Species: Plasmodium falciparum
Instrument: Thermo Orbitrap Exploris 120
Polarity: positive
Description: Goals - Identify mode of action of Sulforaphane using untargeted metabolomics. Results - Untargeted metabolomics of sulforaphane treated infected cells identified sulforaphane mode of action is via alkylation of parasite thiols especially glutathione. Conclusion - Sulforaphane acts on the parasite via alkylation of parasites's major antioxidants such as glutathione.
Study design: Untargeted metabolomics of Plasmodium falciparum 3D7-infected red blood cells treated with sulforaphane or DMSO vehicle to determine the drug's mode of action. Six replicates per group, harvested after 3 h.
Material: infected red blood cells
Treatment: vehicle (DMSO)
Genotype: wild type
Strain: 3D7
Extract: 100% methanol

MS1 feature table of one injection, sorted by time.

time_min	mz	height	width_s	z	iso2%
11.59	457.169	5.2e5	15	-	-
11.59	398.215	4.6e5	13	-	-
11.59	679.549	4.1e5	7	-	-
11.59	285.035	3.4e5	12	-	-
11.59	340.747	2.8e5	14	-	-
11.60	341.193	8.9e5	31	-	-
11.60	391.157	8.9e5	15	-	-
11.60	128.071	6.4e5	57	-	-
11.60	696.287	3.8e5	11	-	-
11.60	227.168	3.8e5	9	-	-
11.60	199.611	2.7e5	15	-	-
11.60	211.084	2.6e5	15	-	-
11.60	243.170	2.5e5	66	-	-
11.60	566.428	2.4e5	35	-	-
11.62	556.407	4.5e5	14	1	-
11.62	116.034	3.0e5	9	-	-
11.62	784.585	2.3e5	30	-	-
11.63	453.327	6.8e5	19	-	-
11.63	340.272	5.9e5	16	-	-
11.63	340.249	5.4e5	13	2	-
11.63	212.090	5.3e5	7	-	-
11.63	371.036	4.8e5	12	-	-
11.63	88.047	4.4e5	13	-	-
11.63	288.119	3.5e5	9	-	-
11.63	375.239	3.2e5	16	-	-
11.63	105.068	2.9e5	10	-	-
11.63	342.265	2.6e5	44	-	-
11.63	228.207	2.6e5	40	-	-
11.63	288.084	2.3e5	6	-	-
11.63	472.376	2.3e5	41	-	-
11.63	268.104	2.2e5	30	-	-
11.65	227.182	3.7e5	22	-	-
11.65	454.848	3.2e5	29	-	-
11.65	461.199	3.0e5	10	-	-
11.65	316.162	2.7e5	10	-	-
11.65	216.159	2.2e5	11	-	-
11.66	507.181	5.5e5	10	-	-
11.66	420.147	2.7e5	7	-	-
11.66	481.108	2.4e5	7	-	-
11.68	349.054	1.5e6	11	-	-
11.68	330.239	4.8e5	12	-	-
11.68	216.063	3.0e5	13	-	-
11.68	80.049	2.5e5	25	-	-
11.68	231.134	2.4e5	33	-	-
11.69	315.159	1.5e6	13	-	-
11.69	195.123	3.0e5	68	-	-
11.69	476.297	2.9e5	13	-	-
11.69	684.683	2.5e5	9	-	-
11.69	472.357	2.3e5	59	-	-
11.71	177.025	5.5e5	11	-	-
11.71	390.199	3.4e5	16	-	-
11.71	203.114	3.3e5	9	-	-
11.71	855.477	3.2e5	8	-	-
11.71	457.266	3.0e5	14	-	-
11.71	231.085	2.6e5	13	-	-
11.71	326.049	2.4e5	35	-	-
11.72	155.043	7.5e5	12	-	-
11.72	231.105	7.0e5	15	-	-
11.72	414.164	6.6e5	11	-	-
11.72	359.156	6.0e5	9	-	-
11.72	444.181	4.3e5	14	-	-
11.72	277.199	2.7e5	46	-	-
11.72	459.248	2.3e5	13	-	-
11.72	137.046	2.2e5	16	-	-
11.72	700.254	2.2e5	8	-	-
11.74	319.272	3.0e5	54	-	-
11.75	248.160	5.3e5	15	-	-
11.75	185.116	5.3e5	27	-	-
11.75	413.791	4.9e5	11	-	-
11.75	453.370	3.7e5	62	-	-
11.75	383.218	3.3e5	61	-	-
11.75	331.254	2.9e5	41	-	-
11.75	369.225	2.6e5	22	-	-
11.75	343.307	2.6e5	52	-	-
11.75	347.167	2.2e5	12	-	-
11.77	432.307	9.0e5	43	-	-
11.77	418.291	8.9e5	33	1	-
11.77	725.573	6.7e5	34	-	-
11.77	679.473	4.8e5	32	-	-
11.77	227.168	4.5e5	15	-	-
11.77	684.583	4.3e5	10	-	-
11.77	348.773	3.9e5	11	-	-
11.77	330.073	3.4e5	42	-	-
11.77	229.182	3.3e5	73	-	-
11.77	307.212	3.3e5	50	-	-
11.77	205.082	2.7e5	10	-	-
11.77	329.193	2.6e5	15	-	-
11.77	698.526	2.4e5	34	-	-
11.77	309.129	2.3e5	14	-	-
11.78	232.095	8.8e5	13	-	-
11.78	253.079	7.0e5	12	-	-
11.78	231.088	3.5e5	15	-	-
11.78	186.124	3.2e5	86	-	-
11.78	70.064	2.8e5	15	-	-
11.78	331.111	2.5e5	11	-	-
11.78	292.114	2.3e5	6	-	-
11.80	104.107	7.8e5	12	-	-
11.80	235.092	4.6e5	11	-	-
11.80	213.048	4.3e5	11	-	-
11.80	213.123	3.2e5	45	-	-
11.80	275.061	3.2e5	9	-	-
11.80	341.218	3.2e5	19	-	-
11.81	724.570	1.6e6	35	-	-
11.81	191.066	1.1e6	10	-	-
11.81	446.323	3.0e5	43	-	-
11.83	617.180	6.2e5	27	-	-
11.83	684.381	3.5e5	16	-	-
11.83	340.277	3.2e5	37	-	-
11.84	72.081	1.7e6	10	-	-
11.84	227.677	9.8e5	49	-	-
11.84	231.091	6.1e5	6	-	-
11.84	389.255	4.4e5	71	-	-
11.84	429.112	2.3e5	8	-	-
11.86	341.764	1.5e6	43	-	-
11.86	453.327	7.8e5	41	-	-
11.86	145.097	4.4e5	58	-	-
11.86	178.059	4.2e5	21	-	-
11.86	305.027	3.0e5	8	-	-
11.86	283.045	2.9e5	7	-	-
11.86	698.545	2.6e5	41	-	-
11.87	142.026	1.6e6	13	-	-
11.87	760.312	4.0e5	14	-	-
11.87	400.244	3.5e5	33	-	-
11.87	412.797	3.1e5	40	-	-
11.87	469.339	3.0e5	61	-	-
11.87	760.535	2.5e5	27	-	-
11.89	616.177	1.4e6	27	-	-
11.89	185.990	6.2e5	12	-	-
11.89	89.107	5.8e5	19	-	-
11.89	679.550	4.0e5	28	-	-
11.89	495.259	3.3e5	16	-	-
11.91	164.008	5.9e5	12	-	-
11.91	327.009	4.1e5	8	-	-
11.91	158.165	3.3e5	23	-	-
11.91	100.076	3.1e5	36	-	-
11.92	453.323	8.3e5	61	-	-
11.92	340.246	8.1e5	40	2	-
11.92	227.168	4.0e5	22	-	-
11.92	303.178	3.0e5	10	-	-
11.92	428.276	2.7e5	27	-	-
11.92	447.161	2.3e5	7	-	-
11.94	760.646	4.7e5	9	-	-
11.94	340.282	2.6e5	11	-	-
11.94	340.237	2.6e5	24	-	-
11.94	433.310	2.3e5	35	-	-
11.94	453.308	2.3e5	6	-	-
11.94	363.036	2.2e5	8	-	-
11.95	610.233	4.4e5	10	-	-
11.95	684.482	4.4e5	8	-	-
11.95	276.728	3.2e5	14	-	-
11.95	247.965	2.8e5	10	-	-
11.95	356.255	2.3e5	34	-	-
11.97	198.085	8.6e5	8	-	-
11.97	207.972	5.4e5	9	-	-
11.97	348.257	3.7e5	45	-	-
11.97	656.252	3.3e5	10	-	-
11.98	234.918	3.4e5	6	-	-
11.98	782.568	3.1e5	7	-	-
11.98	409.173	2.4e5	9	-	-
11.98	375.239	2.4e5	17	-	-
11.98	405.200	2.3e5	17	-	-
11.98	168.946	2.3e5	5	-	-
12.00	72.081	2.0e6	15	-	-
12.00	74.096	2.0e6	36	-	-
12.00	445.165	2.0e6	11	1	-
12.00	89.071	1.6e6	47	-	-
12.00	276.196	1.2e6	67	-	-
12.00	319.072	1.1e6	12	-	-
12.00	453.364	8.6e5	71	1	-
12.00	250.051	8.5e5	15	-	-
12.00	76.039	7.8e5	10	-	-
12.00	340.273	7.7e5	42	2	-
12.00	159.076	6.9e5	15	-	-
12.00	122.081	6.5e5	22	-	-
12.00	209.165	6.2e5	76	-	-
12.00	77.944	5.9e5	17	-	-
12.00	542.220	4.4e5	14	-	-
12.00	227.183	4.3e5	51	-	-
12.00	341.054	3.1e5	11	-	-
12.00	332.057	2.8e5	14	-	-
12.00	91.095	2.7e5	15	-	-
12.00	503.254	2.6e5	11	-	-
12.00	680.013	2.2e5	23	-	-
12.01	128.953	8.1e5	9	-	-
12.01	597.161	7.0e5	8	-	-
12.01	272.233	5.9e5	28	-	-
12.01	215.175	3.8e5	67	-	-
12.01	732.251	3.7e5	11	-	-
12.01	146.165	3.4e5	19	-	-
12.01	475.873	3.2e5	22	-	-
12.01	250.094	3.0e5	13	-	-
12.01	377.620	2.8e5	7	-	-
12.01	684.582	2.3e5	12	-	-
12.01	226.180	2.2e5	22	-	-
12.03	475.827	3.2e5	6	-	-
12.03	415.619	2.8e5	6	-	-
12.03	453.317	2.5e5	42	-	-
12.04	395.215	1.8e6	40	1	-
12.04	252.131	5.4e5	14	-	-
12.04	72.044	5.2e5	50	-	-
